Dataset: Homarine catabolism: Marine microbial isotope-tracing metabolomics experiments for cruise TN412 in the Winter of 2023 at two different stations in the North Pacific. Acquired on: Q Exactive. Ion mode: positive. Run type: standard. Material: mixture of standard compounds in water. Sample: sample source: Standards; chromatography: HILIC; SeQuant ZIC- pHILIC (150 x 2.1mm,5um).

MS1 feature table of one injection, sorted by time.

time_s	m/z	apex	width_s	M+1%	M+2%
693	295.001	7.0e4	15	-	-
693	209.979	6.4e4	20	-	-
693	244.988	5.5e4	16	-	-
693	309.069	4.1e4	15	-	-
693	506.089	3.9e4	5	-	-
693	106.066	3.6e4	20	-	-
693	308.035	2.6e4	19	-	-
694	293.092	2.8e4	14	-	-
694	227.976	2.6e4	7	-	-
694	269.933	2.4e4	5	-	-
695	463.166	1.2e5	14	-	-
695	399.074	9.2e4	16	-	-
695	420.015	8.5e4	11	-	-
695	230.044	7.6e4	17	-	-
695	330.010	6.6e4	13	-	-
695	502.108	6.1e4	10	-	-
695	204.996	5.9e4	15	-	-
695	150.000	4.7e4	15	-	-
695	588.180	3.8e4	11	-	-
695	524.089	3.8e4	14	-	-
695	105.045	3.6e4	24	-	-
695	195.123	3.2e4	28	-	-
695	392.964	3.0e4	10	-	-
695	189.031	3.0e4	20	-	-
695	167.107	2.8e4	29	-	-
695	229.010	2.8e4	21	-	-
695	137.082	2.8e4	12	-	-
695	142.123	2.4e4	5	-	-
695	98.061	1.6e5	6	-	-
695	229.088	1.5e5	11	-	-
695	97.077	1.1e5	4	-	-
695	101.071	1.0e5	5	-	-
695	112.051	9.9e4	4	-	-
695	246.022	9.7e4	17	-	-
695	111.092	9.4e4	4	-	-
695	110.072	7.6e4	53	-	-
695	89.072	7.6e4	34	-	-
695	85.077	7.5e4	5	-	-
695	117.066	7.3e4	4	-	-
695	150.078	7.0e4	6	-	-
695	69.045	6.8e4	6	-	-
695	117.102	6.4e4	5	-	-
695	316.983	6.0e4	14	-	-
695	100.040	5.8e4	4	-	-
695	103.087	5.7e4	17	-	-
695	87.045	5.0e4	7	-	-
695	127.087	4.7e4	9	-	-
695	185.960	4.6e4	20	-	-
695	101.108	4.4e4	43	-	-
695	354.099	3.6e4	13	-	-
695	100.087	3.5e4	5	-	-
695	208.088	3.5e4	12	-	-
695	114.067	3.2e4	25	-	-
695	145.097	3.0e4	10	-	-
695	315.158	2.8e4	14	-	-
695	166.098	2.8e4	16	-	-
695	518.072	2.6e4	10	-	-
695	253.075	2.6e4	9	-	-
695	115.087	2.5e4	8	-	-
695	399.061	2.5e4	14	-	-
696	413.998	6.2e4	11	-	-
696	457.169	5.3e4	11	-	-
696	393.057	3.5e4	12	-	-
696	333.086	3.5e4	11	-	-
696	545.030	3.3e4	7	-	-
696	421.056	2.8e4	14	-	-
697	441.184	1.7e5	11	24	-
697	377.092	1.6e5	14	-	-
697	523.049	1.1e5	8	-	-
697	143.049	9.9e4	13	-	-
697	273.019	6.7e4	11	-	-
697	605.139	4.8e4	7	-	-
697	308.073	4.7e4	10	-	-
697	773.077	4.2e4	8	-	-
697	501.066	4.0e4	9	-	-
697	310.966	3.9e4	13	-	-
697	398.021	3.6e4	10	-	-
697	253.032	3.3e4	11	-	-
697	161.129	2.8e4	32	-	-
697	626.080	2.8e4	5	-	-
697	649.103	2.7e4	11	-	-
698	231.094	1.3e5	13	-	-
698	167.049	1.2e5	13	-	-
698	108.012	6.3e4	12	-	-
698	376.051	5.1e4	10	-	-
698	93.045	3.5e4	17	-	-
698	376.002	3.3e4	15	-	-
698	163.978	3.2e4	17	-	-
698	178.041	3.0e4	6	-	-
698	304.248	2.7e4	32	-	-
698	795.059	2.6e4	6	-	-
699	151.042	1.2e5	5	-	-
699	211.013	3.2e4	14	-	-
699	96.056	2.3e4	23	-	-
700	627.122	7.9e4	10	-	-
700	198.124	7.0e4	12	-	-
700	482.170	6.8e4	10	-	-
700	127.021	5.2e4	11	-	-
700	160.074	4.6e4	10	-	-
700	189.018	4.4e4	14	-	-
